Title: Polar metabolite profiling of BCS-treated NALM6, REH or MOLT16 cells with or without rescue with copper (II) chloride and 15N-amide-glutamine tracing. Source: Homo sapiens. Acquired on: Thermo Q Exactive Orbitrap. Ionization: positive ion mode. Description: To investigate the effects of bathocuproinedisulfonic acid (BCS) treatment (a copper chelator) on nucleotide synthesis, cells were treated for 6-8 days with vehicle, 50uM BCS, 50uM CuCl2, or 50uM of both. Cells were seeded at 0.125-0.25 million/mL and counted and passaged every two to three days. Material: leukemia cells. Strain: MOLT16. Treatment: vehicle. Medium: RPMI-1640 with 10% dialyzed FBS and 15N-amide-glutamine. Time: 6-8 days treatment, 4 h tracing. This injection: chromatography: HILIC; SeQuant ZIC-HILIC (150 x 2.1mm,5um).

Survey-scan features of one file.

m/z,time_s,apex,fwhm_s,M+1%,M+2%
167.034,263,1.0e5,17,-,-
116.071,263,8.4e4,10,-,-
255.043,265,3.4e5,9,-,-
218.138,265,2.3e5,30,-,-
125.082,265,1.7e5,10,-,-
158.190,265,1.7e5,52,-,-
154.098,265,1.7e5,20,-,-
338.033,265,1.5e5,27,-,-
378.074,265,1.4e5,14,-,-
352.320,265,1.4e5,9,-,-
114.074,265,1.3e5,14,-,-
88.022,265,1.2e5,16,-,-
256.175,265,1.1e5,6,-,-
72.044,265,1.0e5,38,-,-
336.022,265,1.0e5,10,-,-
123.092,265,9.9e4,12,-,-
129.066,266,2.5e5,20,-,-
251.185,266,1.2e5,26,-,-
385.068,266,9.7e4,36,-,-
90.659,266,7.4e4,19,-,-
203.055,268,9.3e5,29,-,-
128.034,268,2.0e5,19,-,-
329.004,268,1.3e5,52,-,-
298.102,269,1.6e5,98,-,-
358.367,269,1.4e5,39,-,-
447.113,269,1.4e5,22,-,-
459.974,269,1.2e5,26,-,-
267.083,269,8.2e4,10,-,-
259.091,270,3.1e5,30,-,-
272.076,270,2.2e5,26,-,-
241.155,270,2.1e5,20,-,-
148.064,270,1.5e5,13,-,-
146.081,270,1.5e5,27,-,-
245.095,272,3.5e5,56,-,-
118.088,272,1.4e5,20,-,-
396.960,272,1.1e5,13,-,-
202.108,273,2.0e5,97,-,-
148.087,273,1.8e5,26,-,-
362.079,275,5.4e5,39,-,-
278.086,275,5.3e5,25,-,-
347.107,275,2.7e5,23,-,-
392.090,275,2.1e5,45,-,-
413.782,275,1.6e5,33,-,-
113.023,275,1.4e5,33,-,-
200.184,275,1.3e5,48,-,-
214.180,275,1.3e5,29,-,-
184.108,275,1.2e5,26,-,-
576.004,276,6.0e5,32,33,-
90.547,276,2.0e5,45,-,-
403.004,276,1.5e5,23,-,-
311.086,276,1.5e5,14,-,-
146.118,276,1.3e5,16,-,-
123.100,276,1.3e5,103,-,-
342.099,276,1.1e5,12,-,-
413.788,276,1.1e5,23,-,-
271.044,276,1.1e5,14,-,-
134.079,276,1.0e5,20,-,-
221.056,276,9.6e4,12,-,-
315.051,276,8.8e4,6,-,-
158.045,278,3.3e5,16,-,-
783.567,278,1.5e5,19,-,-
163.112,278,1.3e5,79,-,-
130.123,278,1.1e5,9,-,-
870.940,278,1.1e5,9,-,-
151.097,278,1.1e5,10,-,-
117.102,278,1.0e5,42,-,-
90.108,279,5.6e5,35,-,-
86.060,279,1.2e5,12,-,-
261.107,279,1.2e5,62,-,-
554.105,281,1.5e5,33,-,-
294.115,281,1.2e5,14,-,-
132.066,281,1.1e5,59,-,-
230.113,282,5.0e5,22,-,-
180.066,282,2.0e5,17,-,-
196.109,282,1.7e5,22,-,-
287.123,282,1.5e5,23,-,-
594.029,282,1.4e5,14,-,-
242.113,282,1.4e5,17,-,-
309.226,282,1.3e5,51,-,-
168.090,282,1.2e5,13,-,-
444.124,282,1.2e5,22,-,-
123.092,282,8.5e4,13,-,-
128.101,283,7.7e5,10,-,-
212.103,283,2.7e5,16,-,-
274.091,283,1.8e5,30,-,-
721.503,285,1.5e5,13,-,-
302.097,285,1.1e5,13,-,-
91.054,285,9.9e4,17,-,-
433.329,286,1.3e5,48,-,-
267.097,286,1.3e5,9,-,-
345.128,286,1.2e5,12,-,-
352.113,286,9.2e4,19,-,-
222.097,288,5.7e5,9,-,-
140.082,288,2.6e5,12,-,-
245.113,288,2.6e5,46,-,-
239.079,288,1.9e5,10,-,-
187.108,288,1.4e5,29,-,-
152.108,288,1.3e5,33,-,-
199.117,288,1.1e5,17,-,-
278.112,288,1.1e5,35,-,-
190.098,288,1.1e5,10,-,-
398.117,288,8.4e4,10,-,-
84.509,288,6.8e4,10,-,-
111.081,289,5.0e5,22,-,-
233.113,289,2.5e5,22,-,-
810.005,289,2.4e5,9,-,-
562.056,289,1.8e5,19,-,-
206.102,289,1.7e5,20,-,-
167.034,289,1.4e5,14,-,-
273.107,289,1.4e5,33,-,-
353.116,289,1.3e5,36,-,-
170.081,289,1.1e5,6,-,-
242.066,289,1.1e5,16,-,-
366.984,289,9.7e4,13,-,-
198.077,289,9.3e4,25,-,-
344.096,289,8.6e4,12,-,-
217.140,289,7.8e4,17,-,-
118.065,291,2.8e5,29,-,-
174.057,291,2.2e5,39,-,-
103.054,291,1.8e5,19,-,-
290.240,291,1.3e5,30,-,-
299.086,291,1.0e5,43,-,-
140.017,291,8.6e4,14,-,-
869.938,292,2.2e5,78,-,-
178.118,292,1.5e5,16,-,-
604.057,292,1.3e5,25,-,-
174.107,292,1.2e5,17,-,-
163.133,292,1.1e5,46,-,-
140.071,292,1.0e5,25,-,-
314.105,292,1.0e5,16,-,-
164.144,292,1.0e5,6,-,-
256.175,292,9.9e4,22,-,-
385.069,292,9.0e4,14,-,-
184.061,294,3.9e5,53,-,-
158.090,294,2.1e5,23,-,-
114.066,294,1.3e5,22,-,-
352.016,294,1.3e5,29,-,-
436.932,294,1.2e5,29,-,-
324.089,294,1.1e5,10,-,-
246.097,294,8.4e4,32,-,-
86.060,294,7.0e4,12,-,-
131.049,295,1.5e5,23,-,-
418.999,295,8.8e4,10,-,-
114.073,295,8.4e4,17,-,-
166.094,295,8.0e4,19,-,-
572.084,296,3.0e5,17,-,-
185.056,296,2.7e5,17,-,-
274.103,296,2.7e5,53,-,-
940.003,296,2.1e5,48,-,-
279.096,296,1.8e5,9,-,-
818.927,296,1.6e5,69,-,-
90.330,296,1.0e5,27,-,-
277.074,296,8.3e4,14,-,-
244.081,298,3.9e5,27,-,-
184.007,298,1.6e5,42,-,-
178.159,298,1.3e5,127,-,-
769.552,298,6.8e4,14,-,-
149.064,299,9.2e5,52,-,-
273.119,299,3.2e5,25,-,-
229.199,299,1.4e5,145,-,-
395.993,299,7.7e4,16,-,-
169.069,299,7.5e4,22,-,-
413.781,301,2.3e5,19,-,-
103.039,301,1.7e5,27,-,-
276.195,301,1.1e5,9,-,-
234.060,301,1.1e5,14,-,-
243.060,302,6.5e5,94,16,-
138.055,302,3.8e5,29,-,-
173.038,302,3.0e5,19,-,-
190.071,302,1.4e5,23,-,-
251.185,302,1.4e5,42,-,-
180.066,302,1.1e5,16,-,-
148.055,302,1.1e5,23,-,-
328.110,302,8.5e4,16,-,-
168.066,304,9.2e5,26,-,-
167.034,304,9.6e4,33,-,-
291.117,304,8.4e4,16,-,-
122.060,304,7.5e4,20,-,-
814.970,305,3.6e5,64,-,-
546.031,305,1.9e5,33,-,-
121.069,305,1.4e5,64,-,-
735.569,305,1.1e5,9,-,-
290.240,305,1.1e5,19,-,-
812.609,305,9.1e4,16,-,-
300.200,305,8.5e4,26,-,-
198.149,305,8.5e4,43,-,-
208.170,305,8.3e4,20,-,-
322.102,305,7.5e4,7,-,-
123.080,305,6.3e4,12,-,-
88.076,307,7.1e5,9,-,-
129.066,307,6.2e5,7,-,-
378.074,307,1.9e5,25,-,-
150.065,307,1.6e5,36,-,-
90.329,307,8.9e4,23,-,-
398.116,307,6.8e4,20,-,-
156.085,308,1.3e5,48,-,-
316.101,308,1.1e5,13,-,-
175.072,308,1.0e5,30,-,-
304.113,308,6.4e4,19,-,-
166.050,309,2.5e5,25,-,-
239.079,309,1.1e5,7,-,-
85.028,309,1.0e5,61,-,-
158.064,311,1.9e5,69,-,-
358.367,311,1.1e5,54,-,-
536.167,311,1.0e5,14,-,-
228.232,311,9.3e4,27,-,-
387.102,311,9.0e4,17,-,-
225.087,312,7.2e5,25,19,-
336.091,312,2.0e5,22,-,-
433.329,312,1.3e5,20,-,-
324.089,312,1.1e5,9,-,-
283.078,312,9.8e4,74,-,-
222.097,314,3.7e5,10,-,-
164.144,314,1.4e5,53,-,-
843.941,314,1.1e5,16,-,-
356.107,314,1.0e5,17,-,-
212.103,314,1.0e5,36,-,-
130.123,314,9.8e4,16,-,-
318.081,314,9.6e4,12,-,-
778.967,314,7.2e4,9,-,-
255.043,315,3.5e5,6,-,-
313.142,315,1.3e5,61,-,-
174.090,315,1.2e5,17,-,-
144.102,315,1.0e5,19,-,-
209.154,315,9.3e4,20,-,-
216.106,315,9.3e4,23,-,-
461.206,315,8.0e4,14,-,-
151.097,317,8.9e4,36,-,-
681.478,317,8.4e4,17,-,-
560.045,318,1.2e5,13,-,-
365.089,318,1.0e5,32,-,-
416.012,321,7.9e5,13,-,-
104.071,321,6.1e5,116,-,-
418.008,321,4.9e5,64,-,-
173.129,321,1.5e5,17,-,-
205.090,321,1.5e5,39,-,-
362.972,321,1.4e5,29,-,-
133.099,321,1.1e5,9,-,-
870.941,321,1.1e5,16,-,-
122.006,321,6.5e4,16,-,-
169.061,322,1.4e5,74,-,-
810.596,322,1.2e5,29,-,-
90.330,322,9.8e4,22,-,-
302.988,322,8.3e4,16,-,-
396.199,322,6.1e4,12,-,-
199.144,324,1.2e5,55,-,-
112.059,324,1.1e5,16,-,-
116.071,324,7.6e4,12,-,-
350.001,325,1.1e5,17,-,-
281.139,325,1.1e5,55,-,-
202.091,325,6.6e4,13,-,-
130.159,327,5.2e5,16,-,-
132.097,327,1.4e5,16,-,-
90.217,327,1.4e5,105,-,-
787.599,327,9.9e4,20,-,-
90.108,328,7.7e5,61,-,-
211.071,328,4.8e5,23,-,-
103.500,328,3.6e5,94,-,-
350.985,328,2.4e5,27,-,-
90.219,328,2.3e5,81,-,-
529.078,328,2.0e5,20,-,-
275.123,328,1.9e5,17,-,-
202.493,328,9.7e4,58,-,-
735.571,328,9.5e4,9,-,-
380.984,328,7.5e4,19,-,-
154.061,328,6.8e4,12,-,-
417.996,330,3.7e5,94,-,-
140.017,330,1.3e5,48,-,-
91.107,330,9.1e4,16,-,-
810.005,331,3.5e5,52,-,-
188.056,331,3.3e5,25,-,-
285.107,333,5.4e5,36,-,-
327.007,333,1.3e5,40,-,-
266.087,333,1.3e5,33,-,-
204.123,334,2.4e5,32,-,-
267.097,334,2.2e5,33,-,-
395.993,334,9.2e4,29,-,-
90.330,334,8.1e4,13,-,-
413.959,335,3.9e5,29,-,-
396.978,335,3.7e5,68,-,-
414.226,335,2.5e5,36,-,-
90.220,335,1.6e5,91,-,-
164.056,335,1.5e5,27,-,-
373.123,335,1.2e5,17,-,-
315.173,335,1.1e5,51,-,-
393.289,335,1.0e5,26,-,-
817.930,337,6.6e5,9,-,-
414.042,337,5.4e5,82,-,-
255.043,337,4.0e5,9,-,-
380.963,337,3.3e5,64,-,-
136.087,337,1.7e5,6,-,-
831.906,337,1.4e5,13,-,-
196.108,337,1.4e5,16,-,-
421.960,337,1.4e5,20,-,-
284.294,337,1.3e5,26,-,-
138.092,337,1.2e5,25,-,-
172.141,337,1.2e5,55,-,-
120.068,337,1.1e5,13,-,-
139.087,337,9.1e4,10,-,-
135.055,337,8.9e4,9,-,-
172.116,337,7.3e4,7,-,-
193.159,337,6.8e4,13,-,-
413.779,338,2.7e5,22,-,-
163.072,338,1.9e5,20,-,-
233.113,338,1.1e5,14,-,-
302.988,338,1.0e5,9,-,-
414.099,338,8.7e4,20,-,-
158.118,340,3.1e5,39,-,-
815.971,340,8.5e4,14,-,-
379.971,341,5.3e5,75,-,-
810.035,341,3.4e5,9,-,-
129.056,341,1.4e5,19,-,-
214.180,341,1.1e5,20,-,-
664.455,341,1.1e5,16,-,-
286.110,341,1.0e5,32,-,-
136.039,341,1.0e5,38,-,-
299.086,341,9.1e4,14,-,-
263.094,341,8.3e4,23,-,-
217.118,341,7.7e4,19,-,-
277.074,341,7.3e4,12,-,-
103.751,341,7.2e4,38,-,-
145.061,341,6.9e4,10,-,-
127.050,343,2.4e5,27,-,-
140.034,343,1.8e5,30,-,-
272.041,343,1.1e5,19,-,-
90.330,343,1.1e5,9,-,-
182.191,343,1.0e5,39,-,-
778.966,343,1.0e5,43,-,-
305.069,343,8.1e4,12,-,-
108.044,344,1.8e5,48,-,-
128.034,344,1.1e5,19,-,-
276.070,346,6.6e5,115,-,-
286.055,346,5.8e5,20,-,-
132.096,346,1.6e5,22,-,-
185.088,346,8.7e4,9,-,-
286.102,347,4.6e5,58,-,-
178.050,347,2.0e5,23,-,-
344.070,347,1.6e5,16,-,-
403.004,347,1.4e5,23,-,-
173.129,347,1.1e5,25,-,-
112.051,347,1.0e5,17,-,-
528.075,348,7.6e5,40,-,-
353.115,348,6.8e5,16,16,-
288.090,348,6.6e5,28,-,-
332.096,348,5.4e5,14,23,-
146.981,348,5.2e5,33,-,-
398.975,348,3.9e5,12,-,-
535.093,348,3.0e5,13,-,-
134.106,348,2.0e5,23,-,-
286.091,348,1.9e5,62,-,-
499.120,348,1.9e5,12,-,-
272.076,348,1.3e5,43,-,-
199.984,348,1.1e5,39,-,-
384.085,348,1.1e5,12,-,-
386.118,348,1.0e5,7,-,-
356.107,348,9.7e4,16,-,-
228.050,348,9.6e4,16,-,-
175.090,348,8.4e4,12,-,-
304.065,350,6.6e5,27,-,-
454.054,350,6.1e5,12,-,-
162.076,350,5.8e5,25,-,-
697.016,350,5.1e5,17,42,-
413.081,350,2.7e5,19,-,-
241.082,350,2.5e5,17,-,-
398.117,350,2.3e5,32,-,-
246.060,350,2.2e5,20,-,-
176.092,350,1.9e5,12,-,-
119.090,350,1.9e5,20,-,-
385.069,350,1.8e5,29,-,-
345.085,350,1.6e5,10,-,-
492.985,350,1.5e5,23,-,-
403.097,350,1.4e5,26,-,-
261.060,350,1.4e5,30,-,-
329.060,350,1.3e5,13,-,-
147.092,350,1.3e5,100,-,-
312.114,350,1.3e5,57,-,-
667.009,350,1.3e5,16,-,-
288.070,350,1.2e5,32,-,-
338.097,350,1.1e5,25,-,-
322.102,350,1.1e5,25,-,-
240.050,350,9.1e4,7,-,-
870.941,350,8.5e4,12,-,-
269.076,351,9.2e5,25,13,-
271.038,351,7.8e5,23,-,-
138.116,351,7.1e5,22,-,-
444.124,351,2.2e5,16,-,-
346.978,351,1.8e5,39,-,-
168.090,351,1.8e5,22,-,-
527.115,351,1.8e5,13,-,-
153.042,351,1.7e5,36,-,-
303.081,351,1.5e5,76,-,-
246.079,351,1.4e5,14,-,-
620.060,351,1.4e5,12,-,-
400.105,351,8.8e4,14,-,-
696.032,351,8.8e4,25,-,-
526.023,353,2.5e5,19,-,-
133.099,353,1.6e5,19,-,-
810.596,353,1.3e5,48,-,-
316.101,353,1.1e5,29,-,-
304.102,353,1.0e5,14,-,-
